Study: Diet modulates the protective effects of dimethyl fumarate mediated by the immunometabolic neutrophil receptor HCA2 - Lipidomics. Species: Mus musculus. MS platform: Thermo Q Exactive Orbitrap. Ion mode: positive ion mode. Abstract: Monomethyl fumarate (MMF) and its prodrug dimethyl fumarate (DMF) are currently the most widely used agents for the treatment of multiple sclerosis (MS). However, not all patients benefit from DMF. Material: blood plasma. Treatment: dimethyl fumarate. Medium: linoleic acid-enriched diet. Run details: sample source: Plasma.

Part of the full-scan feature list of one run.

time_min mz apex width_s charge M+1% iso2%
8.44 1962.895 1.6e6 20 - - -
8.44 1571.111 1.5e6 20 - - -
8.44 2016.898 1.5e6 13 - - -
8.44 1547.612 1.4e6 17 - - -
8.44 1951.892 1.1e6 23 - - -
8.48 1428.120 5.4e6 17 1 87 58
8.48 716.554 5.0e6 17 1 41 -
8.48 1485.131 3.6e6 20 1 93 -
8.48 1128.833 2.9e6 14 - - -
8.48 1596.124 2.3e6 17 1 131 -
8.48 2013.394 2.1e6 14 - - -
8.48 2364.680 1.8e6 17 - - -
8.48 1949.898 1.5e6 17 - - -
8.48 1496.100 1.3e6 20 - - -
8.48 1535.609 8.3e5 17 - - -
8.55 1409.098 1.0e7 13 1 93 47
8.55 802.593 9.9e6 19 1 50 -
8.55 1534.077 5.8e6 20 - - -
8.55 1557.127 5.3e6 13 1 85 57
8.55 601.518 4.9e6 23 1 44 -
8.55 1546.115 2.0e6 20 - - -
8.55 1597.614 1.8e6 20 2 145 -
8.55 1692.101 1.1e6 23 - - -
8.61 1413.069 2.9e6 14 - - -
8.61 1524.092 1.3e6 23 - - -
8.66 1400.823 1.1e7 12 1 76 -
8.66 1560.091 9.1e6 14 1 106 -
8.66 792.588 8.6e6 12 1 45 -
8.66 1435.120 6.3e6 12 - - -
8.66 826.595 4.6e6 19 1 56 -
8.66 1628.075 1.3e6 29 - - -
8.71 625.517 1.1e7 20 1 41 -
8.71 841.568 5.9e6 13 - - -
8.71 1580.086 2.1e6 20 - - -
8.76 2344.165 7.5e6 13 - - -
8.76 2319.665 5.5e6 10 - - -
8.76 1942.394 5.3e6 39 - - -
8.76 1977.388 5.1e6 14 - - -
8.76 1607.104 4.9e6 16 - - -
8.76 1520.207 4.3e6 10 1 86 -
8.82 2348.697 1.1e7 19 - - -
8.82 2357.680 1.0e7 11 1 61 79
8.82 2346.185 1.0e7 11 2 226 -
8.82 2358.184 7.3e6 15 - - -
8.82 1966.400 6.7e6 15 2 163 -
8.82 1954.903 6.6e6 24 2 260 -
8.82 2344.670 5.6e6 14 - - -
8.82 1978.901 5.5e6 20 - - -
8.82 1575.117 4.3e6 14 2 237 -
8.82 623.504 4.2e6 14 1 54 -
8.82 1184.842 3.5e6 14 - - -
8.82 1965.392 1.8e6 28 - - -
8.88 1968.915 1.1e7 15 - - -
8.88 1980.408 8.8e6 11 - - -
8.88 2360.191 6.5e6 15 - - -
8.88 2306.676 3.6e6 30 - - -
8.88 2356.675 3.4e6 17 - - -
8.88 575.502 3.0e6 18 - - -
8.88 1587.614 2.7e6 14 - - -
8.88 1196.336 2.4e6 14 - - -
8.94 1573.102 5.7e6 39 - - -
8.94 2374.704 4.1e6 21 - - -
9.01 805.620 1.0e7 14 - - -
9.01 2324.692 9.4e6 29 - - -
9.01 2321.177 6.5e6 30 - - -
9.01 2320.670 5.9e6 30 - - -
9.01 2333.680 5.4e6 33 - - -
9.01 1501.107 5.3e6 44 1 64 -
9.01 2334.182 5.0e6 37 - - -
9.07 1920.412 1.1e7 10 - - -
9.07 758.681 9.0e6 21 - - -
9.07 601.518 7.8e6 22 1 59 -
9.07 1908.910 7.7e6 10 - - -
9.07 1921.921 7.1e6 18 - - -
9.07 1148.844 5.9e6 14 - - -
9.07 878.575 4.9e6 18 - - -
9.07 758.436 4.6e6 18 - - -
9.12 1527.110 9.9e6 21 2 117 -
9.12 2308.681 7.3e6 29 2 264 -
9.12 379.027 7.1e6 14 - - -
9.12 1916.897 6.7e6 14 2 227 -
9.12 1929.390 3.8e6 18 2 217 -
9.12 2307.671 2.9e6 30 - - -
9.12 2376.689 2.3e6 29 - - -
9.12 769.553 1.5e6 32 - - -
9.18 790.571 1.1e7 18 1 47 -
9.18 1159.331 9.8e6 14 2 106 -
9.18 1942.901 8.9e6 18 2 136 -
9.18 1568.596 5.2e6 21 - - -
9.18 796.522 4.3e6 21 1 56 -
9.18 2327.676 4.2e6 25 - - -
9.18 1935.889 3.6e6 15 - - -
9.18 1580.599 3.3e6 32 - - -
9.18 2688.966 3.3e6 14 - - -
9.18 1542.598 3.2e6 15 - - -
9.18 2305.672 2.9e6 22 - - -
9.18 2701.975 2.3e6 22 - - -
9.18 2314.178 2.1e6 18 - - -
9.25 1172.336 9.9e6 21 2 109 -
9.25 1956.416 9.7e6 21 2 122 -
9.25 2335.189 8.0e6 18 1 123 49
9.25 2348.198 7.9e6 21 1 96 -
9.25 2349.698 7.8e6 21 - - -
9.25 784.486 7.6e6 15 - - -
9.25 1583.619 6.8e6 11 - - -
9.25 1581.611 6.5e6 11 2 159 -
9.25 2334.691 5.9e6 37 1 153 -
9.25 1161.349 3.9e6 11 - - -
9.25 651.531 3.4e6 15 1 55 -
9.25 2326.184 2.5e6 21 2 161 -
9.31 1577.134 8.8e6 15 2 124 -
9.31 1185.343 6.8e6 25 2 150 -
9.31 1579.149 6.5e6 14 - - -
9.31 1968.915 4.6e6 11 1 108 -
9.31 1576.127 4.5e6 15 - - -
9.31 1947.891 3.5e6 15 1 88 -
9.31 1579.645 3.3e6 14 - - -
9.31 1590.645 3.2e6 14 - - -
9.31 2351.688 2.4e6 15 - - -
9.31 1961.396 2.3e6 15 - - -
9.31 1980.918 2.0e6 14 - - -
9.31 1567.645 1.8e6 14 - - -
9.31 704.575 1.2e6 43 - - -
9.36 854.573 1.1e7 11 - - -
9.36 1621.120 5.9e6 28 - - -
9.36 816.589 4.7e6 14 - - -
9.43 842.626 6.3e6 11 - - -
9.43 690.542 5.5e6 14 - - -
9.43 1478.870 4.6e6 14 - - -
9.43 846.596 4.0e6 18 1 70 -
9.43 1574.111 3.2e6 14 1 86 -
9.43 818.566 2.5e6 11 - - -
9.48 1559.171 1.1e7 11 1 142 -
9.48 1614.142 7.2e6 14 1 107 -
9.48 1535.169 6.8e6 11 - - -
9.54 716.521 9.3e6 15 1 47 -
9.54 575.502 6.8e6 15 - - -
9.54 1646.121 6.2e6 18 1 66 -
9.54 1600.162 5.8e6 15 1 110 -
9.54 751.600 3.9e6 11 - - -
9.54 743.608 1.1e6 29 - - -
9.60 1587.205 1.1e7 18 1 102 47
9.60 1555.150 9.7e6 33 - - -
9.60 785.512 9.3e6 22 - - -
9.60 1576.164 8.5e6 22 1 104 -
9.60 1499.174 6.6e6 15 - - -
9.60 1633.121 3.8e6 22 1 89 -
9.60 1626.179 3.3e6 12 - - -
9.60 341.304 3.0e6 15 - - -
9.60 1504.133 2.6e6 22 1 58 -
9.60 2581.689 2.5e6 15 - - -
9.60 716.557 2.4e6 29 - - -
9.60 1717.119 2.2e6 26 - - -
9.60 1662.143 1.8e6 18 - - -
9.60 2059.932 1.1e6 22 - - -
9.67 1550.151 1.1e7 14 1 94 51
9.67 909.545 9.8e6 18 1 60 15
9.67 1721.152 7.9e6 15 1 105 46
9.67 1574.149 4.6e6 11 1 77 -
9.67 1693.121 4.4e6 22 - - -
9.67 601.519 3.0e6 35 1 41 -
9.67 2559.706 2.8e6 15 - - -
9.67 1797.103 2.0e6 15 - - -
9.73 742.537 5.9e6 18 1 48 -
9.73 1668.193 5.6e6 14 - - -
9.73 814.609 4.3e6 22 - - -
9.73 1719.133 3.2e6 22 1 69 -
9.73 1633.639 1.6e6 14 2 213 -
9.79 1606.177 9.6e6 18 1 76 32
9.79 774.544 4.3e6 18 - - -
9.79 1683.139 1.8e6 14 1 90 -
9.79 1592.649 1.4e6 25 - - -
9.79 1223.361 1.3e6 22 - - -
9.84 1604.164 5.8e6 32 1 64 -
9.84 1602.148 4.1e6 11 - - -
9.84 1648.137 2.5e6 17 - - -
9.84 1667.185 2.1e6 17 - - -
9.84 1225.379 1.8e6 14 - - -
9.84 1564.117 1.8e6 14 - - -
9.84 1638.146 1.3e6 20 - - -
9.84 714.541 1.1e6 17 - - -
9.84 1716.108 1.1e6 17 - - -
9.84 826.594 1.0e6 17 1 66 -
9.84 828.611 9.9e5 20 - - -
9.84 1210.859 9.6e5 14 2 223 -
9.84 1656.137 9.4e5 20 - - -
9.84 1636.145 7.1e5 16 - - -
9.90 818.566 9.9e6 20 1 51 -
9.90 880.590 9.5e6 14 1 45 18
9.90 874.555 5.7e6 28 - - -
9.90 804.612 5.0e6 16 1 45 -
9.90 812.543 3.7e6 13 1 47 -
9.90 863.563 3.2e6 16 1 44 -
9.90 829.616 2.8e6 20 1 41 -
9.90 886.554 2.0e6 11 - - -
9.90 844.583 1.7e6 13 1 58 -
9.90 848.556 1.3e6 13 - - -
9.90 788.557 1.1e6 20 - - -
9.97 1469.013 1.1e7 10 1 96 59
9.97 780.553 9.5e6 24 1 48 -
9.97 570.547 7.4e6 13 - - -
9.97 900.569 3.1e6 24 1 58 -
9.97 804.553 2.6e6 20 1 53 -
9.97 1450.041 1.5e6 13 - - -
9.97 1521.167 1.1e6 21 - - -
10.02 750.544 7.0e6 32 1 44 -
10.02 625.519 4.7e6 13 - - -
10.02 651.535 3.4e6 17 - - -
10.02 740.558 2.1e6 13 - - -
10.06 615.534 3.8e6 17 - - -
10.06 820.579 3.3e6 35 - - -
10.13 1574.150 5.5e6 14 1 94 52
10.13 1600.165 5.4e6 14 1 115 78
10.13 875.559 3.0e6 28 - - -
10.13 1204.369 2.9e6 17 - - -
10.13 1526.148 2.0e6 14 - - -
10.13 792.549 2.0e6 17 - - -
10.13 848.611 1.1e6 24 - - -
10.19 1982.438 9.9e6 11 1 108 61
10.19 1982.937 8.7e6 15 2 122 -
10.19 1590.649 8.4e6 21 1 68 63
10.19 1579.654 7.2e6 15 1 68 -
10.19 1199.358 7.2e6 15 1 31 -
10.19 1604.179 6.3e6 23 - - -
10.19 2375.227 6.2e6 11 2 145 -
10.19 1198.357 5.0e6 15 - - -
10.19 1973.453 4.4e6 19 1 89 -
10.19 2380.739 4.2e6 19 - - -
10.19 1188.367 4.0e6 11 - - -
10.19 1994.945 3.9e6 19 2 143 -
10.19 1584.651 3.8e6 23 - - -
10.19 1970.936 2.9e6 19 2 160 -
10.19 1608.640 2.8e6 19 - - -
10.19 1199.865 2.8e6 19 2 80 -
10.19 822.541 2.7e6 31 1 53 -
10.19 2362.743 2.4e6 19 1 136 -
10.19 2386.737 2.3e6 15 2 157 -
10.19 2365.735 2.2e6 19 - - -
10.25 1604.660 7.7e6 15 1 41 28
10.25 2399.737 6.5e6 15 1 111 -
10.25 1606.181 6.3e6 19 1 95 42
10.25 2400.241 5.6e6 15 1 97 -
10.25 2352.739 5.4e6 30 - - -
10.25 2388.737 5.3e6 15 1 81 -
10.25 1616.659 5.0e6 15 2 302 -
10.25 2007.444 5.0e6 15 2 124 -
10.25 1603.657 4.8e6 15 - - -
10.25 2402.751 4.7e6 15 - - -
10.25 2373.728 4.7e6 15 1 215 -
10.25 1212.367 4.4e6 15 - - -
10.25 1534.120 4.3e6 15 1 99 -
10.25 1615.150 4.1e6 19 - - -
10.25 2414.244 3.8e6 15 - - -
10.25 2377.746 3.7e6 19 - - -
10.25 1224.368 3.3e6 19 - - -
10.25 1212.871 3.1e6 22 - - -
10.25 1999.959 3.0e6 15 - - -
10.25 2001.947 2.8e6 19 - - -
10.25 577.520 2.7e6 26 - - -
10.25 2411.737 2.4e6 15 - - -
10.25 2405.740 1.6e6 15 - - -
10.32 1629.180 6.1e6 19 1 98 -
10.32 2021.451 6.0e6 15 1 60 -
10.32 2020.949 5.9e6 15 1 74 -
10.32 1603.183 3.8e6 25 - - -
10.32 1659.139 2.7e6 22 1 74 -
10.38 820.617 4.9e6 19 - - -
10.44 771.608 1.0e7 15 - - -
10.44 792.588 8.9e6 11 - - -
10.44 653.550 8.9e6 15 - - -
10.44 906.605 8.4e6 15 - - -
10.44 1454.873 7.1e6 11 - - -
10.44 807.635 6.4e6 19 - - -
10.44 1528.166 5.2e6 19 1 57 82
10.44 1959.947 3.6e6 19 - - -
10.44 1560.129 1.6e6 30 - - -
10.50 1586.137 1.0e7 19 1 99 60
10.50 843.584 7.5e6 15 - - -
10.50 1649.153 6.2e6 15 1 106 41
10.50 1531.158 5.6e6 15 2 112 -
10.50 2290.729 4.6e6 15 2 232 -
10.50 1152.870 2.2e6 15 - - -
10.57 1899.952 9.0e6 15 - - -
10.57 2302.223 8.7e6 15 2 211 -
10.57 1521.368 8.0e6 15 - - -
10.57 1519.960 7.8e6 15 - - -
10.57 1910.937 5.6e6 15 2 177 -
10.57 1547.622 5.4e6 15 1 77 -
10.57 2683.525 3.7e6 15 - - -
10.57 380.286 3.6e6 15 - - -
10.57 1429.860 2.6e6 15 - - -
10.57 761.127 2.2e6 15 - - -
10.63 1558.176 6.2e6 19 - - -
10.63 1925.958 5.6e6 15 - - -
10.63 1151.361 4.8e6 15 2 143 -
10.63 1921.932 3.2e6 15 2 215 -
10.63 1561.135 2.0e6 38 - - -
10.69 2318.750 6.6e6 19 - - -
10.69 2342.249 5.3e6 22 - - -
10.69 1937.959 5.3e6 19 - - -
10.69 1948.450 4.8e6 19 1 63 -
10.69 2353.746 4.7e6 38 1 64 -
10.69 1938.462 3.3e6 19 - - -
10.76 783.637 1.2e7 13 1 56 -
10.76 1975.470 4.9e6 10 1 149 -
10.76 1582.669 3.0e6 17 - - -
10.76 825.622 1.6e6 27 - - -
10.81 757.624 1.2e7 20 1 56 -
10.81 2001.484 1.0e7 10 - - -
10.81 2000.981 9.8e6 10 1 55 34
10.81 2013.992 9.5e6 10 1 49 -
10.81 1592.160 9.3e6 20 1 109 -
10.81 2417.777 8.1e6 13 - - -
10.81 2417.268 8.0e6 13 1 99 72
10.81 2415.764 7.5e6 13 - - -
10.81 2406.282 7.2e6 13 - - -
10.81 792.557 5.8e6 13 1 50 -
10.81 603.535 5.7e6 17 1 37 -
10.81 2394.780 5.7e6 10 - - -
10.81 1607.182 5.4e6 27 - - -
10.81 1607.681 4.2e6 16 - - -
10.81 1604.188 4.1e6 10 - - -
10.81 1612.148 3.6e6 16 1 101 -
10.81 2414.758 3.1e6 13 - - -
10.86 2451.764 8.0e6 13 - - -
10.86 2432.791 7.9e6 13 - - -
10.86 2440.272 6.1e6 13 2 167 -
10.86 2011.972 6.1e6 13 - - -
10.86 2012.477 5.5e6 16 1 163 -
10.86 2427.267 4.6e6 13 2 240 -
10.86 812.686 4.5e6 16 - - -
10.86 815.615 4.3e6 13 - - -
10.86 1602.141 4.2e6 13 - - -
10.86 2443.777 3.3e6 13 - - -
10.86 405.042 2.1e6 13 - - -
10.86 405.293 1.9e6 13 - - -
10.86 768.551 1.9e6 13 - - -
10.92 1631.182 1.1e7 13 2 116 -
10.92 2023.472 7.4e6 16 1 80 -
10.92 2022.968 6.3e6 13 1 125 -
10.92 1619.686 5.4e6 16 1 74 -
10.92 2035.471 5.2e6 13 2 195 -
10.92 2049.980 4.2e6 13 - - -
10.92 1226.386 4.0e6 16 2 146 -
10.92 848.553 1.9e6 16 - - -
10.97 1618.175 1.2e7 20 1 113 -
10.97 796.619 1.1e7 18 1 60 -
10.97 1635.662 3.2e6 27 - - -
10.97 1618.676 2.7e6 16 - - -
10.97 862.629 2.0e6 20 - - -
11.03 1697.153 6.4e6 14 - - -
11.03 748.587 5.6e6 24 1 43 -
11.08 2460.765 8.6e6 14 1 139 108
11.08 1504.124 4.5e6 14 1 80 -
11.08 718.536 4.0e6 20 1 56 -
11.08 2028.479 3.5e6 27 - - -
11.08 577.517 2.7e6 20 - - -
11.08 2423.773 1.4e6 33 - - -
11.15 2371.775 8.8e6 20 - - -
11.15 1572.985 8.2e6 17 - - -
11.15 1572.409 7.4e6 17 1 104 -
11.15 1573.370 4.8e6 14 - - -
11.15 393.043 3.7e6 17 - - -
11.15 393.294 3.5e6 17 - - -
11.15 2409.793 3.5e6 14 - - -
11.15 769.594 1.8e6 30 - - -
11.15 269.918 1.6e6 13 - - -
11.15 269.847 1.5e6 13 - - -
11.21 1964.993 1.0e7 20 2 170 -
11.21 2369.273 9.4e6 13 2 202 -
11.21 2773.561 4.7e6 13 1 95 59
11.21 733.622 4.4e6 13 - - -
11.21 2774.067 4.3e6 13 1 110 -
11.21 2765.078 3.3e6 17 - - -
11.21 1530.139 3.1e6 17 - - -
11.21 2762.066 2.8e6 13 2 169 -
11.21 1532.160 1.8e6 13 - - -
11.21 1985.952 1.5e6 13 - - -
11.26 1583.184 9.5e6 17 2 150 -
11.26 2383.779 7.4e6 17 - - -
11.26 1986.968 7.2e6 20 2 225 -
11.26 2393.275 6.4e6 17 1 74 -
11.26 1190.392 6.1e6 20 2 134 -
11.26 2392.765 5.7e6 17 1 115 -
11.26 797.589 2.8e6 56 2 125 -
11.26 2367.764 2.8e6 17 1 218 -
11.30 818.603 5.9e6 27 - - -
11.30 1989.968 5.1e6 27 - - -
11.30 1560.196 4.7e6 24 1 84 44
11.30 1586.190 4.7e6 20 - - -
11.30 1979.965 4.0e6 13 - - -
11.30 1575.671 2.4e6 10 - - -
11.30 1975.470 2.3e6 13 2 315 -
11.30 2375.741 2.3e6 13 - - -
11.30 2022.961 1.7e6 13 - - -
11.30 1968.975 1.6e6 16 - - -
11.30 1615.167 1.2e6 13 - - -
11.30 2403.751 1.2e6 13 - - -
11.36 1201.381 9.2e6 20 2 138 -
11.36 1576.126 7.1e6 11 1 115 87
